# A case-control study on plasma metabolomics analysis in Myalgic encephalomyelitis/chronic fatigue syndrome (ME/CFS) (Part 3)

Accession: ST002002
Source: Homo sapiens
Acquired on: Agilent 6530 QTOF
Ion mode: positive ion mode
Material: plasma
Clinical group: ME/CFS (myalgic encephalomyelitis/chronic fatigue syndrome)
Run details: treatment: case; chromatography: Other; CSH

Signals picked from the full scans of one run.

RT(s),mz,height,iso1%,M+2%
332,548.926,3.1e3,-,-
332,1262.394,2.9e3,85,92
332,864.264,2.5e3,-,-
332,534.901,2.3e3,-,-
333,756.582,7.6e3,-,-
333,1554.174,6.0e3,92,63
333,1162.351,3.5e3,128,-
333,592.954,3.5e3,-,-
333,706.574,2.7e3,50,-
333,1516.138,2.5e3,-,-
333,1540.175,2.4e3,-,-
333,228.109,3.8e3,-,-
333,150.026,2.2e3,-,-
334,783.068,7.6e3,-,-
334,900.488,3.2e3,-,-
334,772.084,3.1e3,-,-
334,206.096,3.0e3,-,-
334,899.488,3.0e3,-,-
334,390.283,2.9e3,-,-
334,828.611,5.1e3,-,-
334,520.884,4.7e3,-,-
334,877.674,4.4e3,-,-
334,1602.138,3.1e3,-,-
334,1600.109,2.7e3,-,-
335,1592.158,7.1e3,120,96
335,1568.170,4.7e3,-,-
335,692.614,3.6e3,-,-
335,1581.191,3.4e3,-,-
335,1187.364,2.7e3,131,-
335,308.204,2.6e3,-,-
335,1192.331,2.5e3,-,-
335,1610.147,2.3e3,75,-
335,1583.158,2.2e3,-,-
335,508.866,2.1e3,-,-
335,1634.146,8.1e3,110,60
335,793.561,7.5e3,-,-
335,746.575,7.2e3,35,-
335,1556.176,3.6e3,71,95
335,1575.165,3.5e3,-,-
335,228.105,3.3e3,-,-
335,1550.140,2.6e3,96,-
335,1567.178,2.2e3,-,-
336,808.078,5.1e3,-,-
336,1695.044,4.7e3,96,-
336,1618.162,2.7e3,-,-
336,1619.186,2.5e3,-,-
337,858.597,3.5e3,-,-
337,239.147,3.1e3,-,-
337,1684.158,3.1e3,-,-
337,548.929,2.9e3,-,-
337,839.627,2.8e3,-,-
337,381.281,2.7e3,-,-
337,1642.173,2.6e3,128,-
337,927.687,2.3e3,-,-
337,890.541,8.4e3,67,-
337,726.545,3.7e3,-,-
337,1580.186,3.4e3,-,-
337,136.067,3.1e3,-,-
337,924.010,2.9e3,-,-
337,935.469,2.9e3,-,-
338,1646.194,6.5e3,117,63
338,493.407,4.6e3,-,-
338,916.559,3.3e3,-,-
338,1125.862,2.3e3,-,-
338,950.497,2.3e3,-,-
338,538.517,9.3e3,40,-
338,1002.285,5.7e3,42,-
338,300.150,5.3e3,-,-
338,625.619,4.7e3,-,-
338,275.275,4.6e3,-,-
338,520.510,4.3e3,-,-
338,654.600,4.0e3,-,-
338,859.598,2.3e3,-,-
338,948.498,2.2e3,-,-
338,560.492,2.1e3,-,-
339,188.056,7.7e3,-,-
339,732.592,2.9e3,-,-
339,440.223,2.1e3,-,-
339,798.615,4.5e3,-,-
339,242.226,3.2e3,-,-
339,582.555,2.6e3,-,-
340,735.596,2.6e3,-,-
340,302.147,2.5e3,-,-
340,1025.305,2.2e3,-,-
341,551.927,3.7e3,-,-
341,914.467,2.9e3,-,-
341,1607.216,2.4e3,-,-
341,847.645,2.3e3,-,-
341,1661.158,2.2e3,81,-
341,748.584,9.3e3,68,-
341,214.089,2.9e3,-,-
341,566.949,2.3e3,-,-
342,926.500,4.5e3,50,-
342,1582.199,4.3e3,87,-
342,592.953,3.3e3,-,-
342,199.174,3.2e3,-,-
342,1289.406,3.1e3,-,-
342,925.505,3.0e3,-,-
342,524.881,2.7e3,-,-
342,1604.182,2.5e3,87,-
342,393.285,2.2e3,-,-
342,892.549,5.1e3,-,-
342,205.191,4.0e3,-,-
342,1291.409,3.4e3,-,-
342,869.541,3.4e3,53,-
342,1412.811,2.7e3,98,-
342,1534.171,2.3e3,106,-
342,1578.155,2.2e3,-,-
342,1583.684,2.2e3,-,-
343,1594.171,8.5e3,110,-
343,809.085,8.1e3,-,-
343,759.584,3.7e3,-,-
343,1201.369,3.2e3,159,-
343,738.551,2.4e3,-,-
343,228.106,4.8e3,-,-
343,151.099,3.6e3,-,-
343,984.458,2.8e3,-,-
344,868.541,8.4e3,-,-
344,195.122,6.2e3,-,-
344,138.124,3.6e3,-,-
344,154.125,2.2e3,-,-
344,523.600,9.0e3,-,-
344,1100.862,4.3e3,83,43
344,903.692,4.2e3,63,-
344,893.555,3.4e3,41,-
344,390.288,3.0e3,-,-
344,936.746,3.0e3,-,-
344,1504.149,2.4e3,89,-
344,1560.168,2.3e3,86,-
344,850.573,2.2e3,-,-
345,1554.142,7.5e3,89,60
345,924.501,4.6e3,-,-
345,242.120,3.6e3,-,-
345,559.945,2.9e3,-,-
345,1007.829,2.5e3,-,-
345,350.258,4.5e3,-,-
345,1290.406,4.2e3,-,-
345,971.424,3.3e3,-,-
345,381.285,2.7e3,-,-
345,150.028,2.3e3,-,-
346,746.621,7.0e3,34,-
346,911.466,6.5e3,61,95
346,1288.407,4.3e3,-,-
346,301.286,2.2e3,-,-
346,265.147,2.2e3,-,-
346,1050.560,2.1e3,-,-
346,230.137,3.4e3,-,-
346,283.263,3.2e3,-,-
346,1048.559,2.6e3,-,-
346,969.425,2.5e3,71,-
347,658.541,3.8e3,43,-
347,1006.824,3.3e3,-,-
347,776.607,3.3e3,-,-
347,964.776,3.0e3,39,-
347,870.481,2.5e3,-,-
347,830.647,2.4e3,-,-
347,742.628,2.3e3,-,-
347,217.103,2.2e3,-,-
347,758.587,5.0e3,-,-
347,272.267,3.3e3,-,-
348,846.638,3.6e3,-,-
348,535.912,3.3e3,-,-
349,258.105,3.1e3,-,-
349,140.903,2.6e3,-,-
349,450.358,2.3e3,-,-
349,267.254,5.4e3,-,-
349,426.200,4.9e3,-,-
350,588.501,5.0e3,54,-
350,338.092,4.7e3,-,-
350,560.463,4.0e3,-,-
350,824.631,3.2e3,-,-
350,238.209,3.1e3,-,-
350,390.285,2.8e3,-,-
350,252.223,2.8e3,-,-
350,269.248,2.4e3,-,-
350,606.979,2.4e3,-,-
350,559.452,8.5e3,-,-
350,228.208,8.2e3,-,-
350,283.262,3.3e3,-,-
351,537.393,7.3e3,38,-
351,574.485,4.8e3,30,-
351,228.103,4.0e3,-,-
351,254.241,3.6e3,-,-
351,368.422,2.4e3,-,-
352,604.520,5.2e3,-,-
352,823.640,5.2e3,-,-
352,200.075,4.1e3,-,-
352,559.949,3.1e3,-,-
352,846.623,3.0e3,-,-
352,151.099,2.6e3,-,-
352,834.596,5.0e3,54,-
352,242.224,4.7e3,-,-
352,153.137,3.5e3,-,-
353,771.630,8.8e3,37,-
353,413.265,4.7e3,-,-
353,937.484,4.2e3,47,67
353,258.101,3.8e3,-,-
353,540.537,2.6e3,-,-
353,721.587,9.6e3,-,-
353,777.564,5.6e3,-,-
354,214.087,3.8e3,-,-
354,254.821,2.6e3,-,-
354,150.025,2.2e3,-,-
354,634.542,6.4e3,50,-
354,151.095,2.8e3,-,-
354,839.627,2.4e3,-,-
354,125.989,2.3e3,-,-
355,634.536,6.5e3,50,-
355,793.604,4.6e3,-,-
355,206.090,2.3e3,-,-
356,230.139,5.1e3,-,-
356,748.039,2.6e3,-,-
356,783.513,5.1e3,-,-
356,791.547,5.0e3,-,-
356,1347.885,4.7e3,-,-
356,784.535,3.9e3,63,-
356,138.124,3.7e3,-,-
356,1092.849,2.2e3,-,-
356,963.581,2.2e3,95,-
357,731.490,8.8e3,53,-
357,792.593,7.5e3,-,-
357,768.578,5.5e3,-,-
357,710.520,3.1e3,-,-
357,762.571,3.0e3,-,-
357,898.609,2.3e3,-,-
357,1236.958,5.2e3,79,-
357,824.617,3.1e3,61,-
357,162.115,2.4e3,-,-
357,801.598,2.2e3,-,-
358,136.067,2.7e3,-,-
358,548.927,2.5e3,-,-
358,302.143,3.6e3,-,-
358,390.283,3.2e3,-,-
359,760.590,5.3e3,-,-
359,555.544,2.6e3,-,-
359,1126.038,4.3e3,69,-
360,255.234,6.2e3,-,-
360,303.307,5.9e3,-,-
360,611.591,3.8e3,-,-
360,818.598,3.1e3,-,-
360,610.588,3.1e3,-,-
360,625.623,4.2e3,-,-
360,256.817,2.5e3,-,-
361,239.148,2.9e3,-,-
361,352.108,2.3e3,-,-
361,206.090,3.8e3,-,-
361,199.171,2.8e3,-,-
362,921.484,2.2e3,-,-
362,436.325,2.2e3,-,-
363,338.090,4.0e3,-,-
363,302.149,2.7e3,-,-
363,1048.820,2.5e3,-,-
363,440.215,4.6e3,-,-
363,686.554,3.0e3,-,-
363,269.250,2.8e3,-,-
364,702.545,3.4e3,55,-
364,219.204,2.6e3,-,-
364,545.931,2.3e3,-,-
364,800.616,8.3e3,53,-
364,165.112,3.4e3,-,-
364,352.252,3.1e3,-,-
364,480.396,2.9e3,-,-
365,848.653,8.3e3,71,29
365,547.926,6.7e3,-,-
365,548.922,2.5e3,-,-
365,246.240,2.2e3,-,-
365,267.254,6.3e3,-,-
365,774.564,5.8e3,60,-
365,136.069,2.9e3,-,-
365,910.520,2.8e3,-,-
365,912.506,2.6e3,-,-
365,780.587,2.5e3,-,-
366,228.103,3.6e3,-,-
366,782.616,3.3e3,-,-
366,814.614,2.5e3,-,-
366,684.559,2.4e3,-,-
366,140.902,2.2e3,-,-
366,255.234,6.3e3,-,-
366,884.499,4.9e3,54,82
366,205.189,4.7e3,-,-
366,166.101,3.2e3,-,-
367,435.321,4.5e3,-,-
367,214.089,2.6e3,-,-
367,125.985,2.1e3,-,-
367,800.625,3.7e3,-,-
368,781.618,5.6e3,-,-
368,865.605,3.1e3,-,-
368,584.563,2.5e3,-,-
368,766.588,3.2e3,-,-
368,483.438,2.9e3,49,-
368,570.548,2.6e3,-,-
368,159.034,2.3e3,-,-
369,535.910,3.9e3,-,-
369,338.095,3.4e3,-,-
369,464.376,3.2e3,-,-
369,694.633,8.6e3,46,-
369,197.176,6.5e3,-,-
369,350.257,3.3e3,-,-
369,199.170,2.7e3,-,-
369,138.906,2.5e3,-,-
369,302.143,2.5e3,-,-
370,917.636,2.7e3,-,-
370,949.559,2.2e3,-,-
370,936.533,4.4e3,51,68
370,782.606,2.7e3,-,-
370,815.656,2.4e3,-,-
370,784.599,2.4e3,-,-
371,533.905,2.5e3,-,-
371,728.559,7.5e3,46,-
371,875.644,2.9e3,60,-
372,807.636,5.9e3,63,-
372,754.577,3.6e3,-,-
372,440.221,2.6e3,-,-
372,368.424,2.4e3,-,-
372,996.491,2.3e3,61,-
372,1576.222,4.7e3,93,-
372,891.611,3.9e3,75,43
372,917.623,3.1e3,65,-
372,894.584,2.5e3,-,-
372,758.591,2.2e3,-,-
373,824.648,3.7e3,-,-
373,638.653,2.7e3,-,-
373,197.175,5.3e3,-,-
373,868.561,5.3e3,55,36
374,138.126,4.0e3,-,-
374,352.249,3.6e3,-,-
374,165.112,3.4e3,-,-
374,832.645,2.2e3,-,-
374,926.520,2.2e3,-,-
374,532.901,5.6e3,-,-
374,151.094,2.9e3,-,-
374,592.949,2.9e3,-,-
374,849.654,2.8e3,-,-
374,162.123,2.6e3,-,-
374,199.168,2.3e3,-,-
375,188.055,7.7e3,-,-
375,1290.429,3.9e3,69,75
375,219.206,3.5e3,-,-
375,166.102,2.8e3,-,-
375,912.516,2.5e3,-,-
375,825.651,2.4e3,56,-
375,792.633,2.9e3,-,-
375,350.254,2.8e3,-,-
375,914.492,2.7e3,-,-
375,258.097,2.5e3,-,-
375,566.944,2.5e3,-,-
375,864.653,2.3e3,-,-
376,838.634,8.6e3,-,-
376,915.480,4.1e3,46,-
376,252.227,2.7e3,-,-
376,176.138,2.3e3,-,-
376,707.492,2.2e3,-,-
376,236.167,6.7e3,-,-
376,228.105,4.2e3,-,-
376,799.639,3.2e3,-,-
376,548.927,3.1e3,-,-
376,682.633,2.8e3,69,-
376,254.243,2.8e3,-,-
376,520.885,2.1e3,-,-
377,913.491,4.3e3,-,-
377,914.481,3.4e3,-,-
377,136.067,3.2e3,-,-
377,668.619,3.1e3,-,-
377,730.625,2.9e3,-,-
377,381.285,2.7e3,-,-
377,134.099,2.4e3,-,-
377,654.599,2.3e3,-,-
377,660.555,6.4e3,52,-
377,214.093,2.5e3,-,-
378,744.639,3.8e3,46,-
378,822.476,2.6e3,-,-
378,195.122,5.4e3,-,-
378,480.391,3.5e3,-,-
378,773.634,2.3e3,-,-
378,246.241,2.1e3,-,-
379,566.549,4.2e3,57,-
379,594.579,2.5e3,-,-
379,269.252,2.3e3,-,-
380,742.537,9.3e3,55,-
380,300.146,6.7e3,-,-
380,258.098,4.0e3,-,-
380,454.231,2.2e3,-,-
380,584.531,2.2e3,-,-
380,125.987,2.2e3,-,-
380,162.117,3.0e3,-,-
380,411.183,2.4e3,-,-
380,480.397,2.3e3,-,-
381,464.374,3.7e3,-,-
381,302.143,3.2e3,-,-
381,652.591,2.9e3,-,-
381,760.602,2.6e3,-,-
381,544.922,2.4e3,-,-
381,694.633,7.9e3,53,-
381,761.648,6.0e3,-,-
381,778.603,3.1e3,-,-
381,250.986,3.0e3,-,-
381,766.583,2.9e3,-,-
381,615.494,2.8e3,-,-
381,822.642,2.6e3,-,-
381,840.645,2.5e3,-,-
